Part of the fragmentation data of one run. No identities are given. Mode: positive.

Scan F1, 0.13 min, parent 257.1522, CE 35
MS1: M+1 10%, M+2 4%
212.0949 (999)

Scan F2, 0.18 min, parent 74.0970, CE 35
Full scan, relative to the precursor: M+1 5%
74.0608 (28), 74.0971 (999), 74.1126 (21)

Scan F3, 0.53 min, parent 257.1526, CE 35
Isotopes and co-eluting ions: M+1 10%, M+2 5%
212.0951 (999)

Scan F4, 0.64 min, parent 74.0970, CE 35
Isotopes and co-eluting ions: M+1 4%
51.4716 (11), 53.3052 (11), 56.0339 (11), 56.3435 (13), 65.8852 (11), 74.0971 (999)

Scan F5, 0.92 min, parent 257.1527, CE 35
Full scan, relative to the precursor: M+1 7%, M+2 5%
194.1375 (46), 212.0949 (999)

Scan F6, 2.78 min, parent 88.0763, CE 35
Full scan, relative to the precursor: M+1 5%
50.0501 (103), 64.0459 (117), 72.0814 (999), 72.9979 (124), 78.8829 (140), 79.9703 (113)

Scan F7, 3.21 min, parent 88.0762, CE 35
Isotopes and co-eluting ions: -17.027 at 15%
51.8364 (142), 61.1986 (167), 65.5226 (165), 70.7263 (152), 72.0815 (999), 78.2027 (146), 79.9392 (162)

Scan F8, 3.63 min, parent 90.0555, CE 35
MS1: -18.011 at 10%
56.0222 (127), 72.0814 (999), 90.0556 (201)

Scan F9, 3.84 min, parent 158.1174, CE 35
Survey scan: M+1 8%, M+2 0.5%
112.0759 (10), 158.1175 (999)

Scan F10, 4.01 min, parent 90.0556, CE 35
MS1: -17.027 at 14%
61.0549 (121), 72.0814 (999), 73.0088 (135), 90.0556 (190)

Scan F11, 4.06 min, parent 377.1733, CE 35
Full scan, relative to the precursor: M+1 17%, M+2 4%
212.0950 (999)

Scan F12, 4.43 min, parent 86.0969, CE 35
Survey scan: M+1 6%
59.8751 (28), 69.0707 (88), 70.4772 (26), 73.3524 (30), 77.3702 (30), 86.0970 (999)

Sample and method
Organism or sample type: Mus musculus
Mass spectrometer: Thermo Q Exactive Orbitrap
Preparation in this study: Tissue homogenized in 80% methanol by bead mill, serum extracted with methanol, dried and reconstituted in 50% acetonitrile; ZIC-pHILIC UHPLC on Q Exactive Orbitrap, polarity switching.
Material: fetal brain
Health: diabetic pregnancy (hyperglycemic)
Treatment: 13C-glucose infusion of dam for 3 hours
Genotype: Akita diabetic dam
Time: embryonic day 18
Data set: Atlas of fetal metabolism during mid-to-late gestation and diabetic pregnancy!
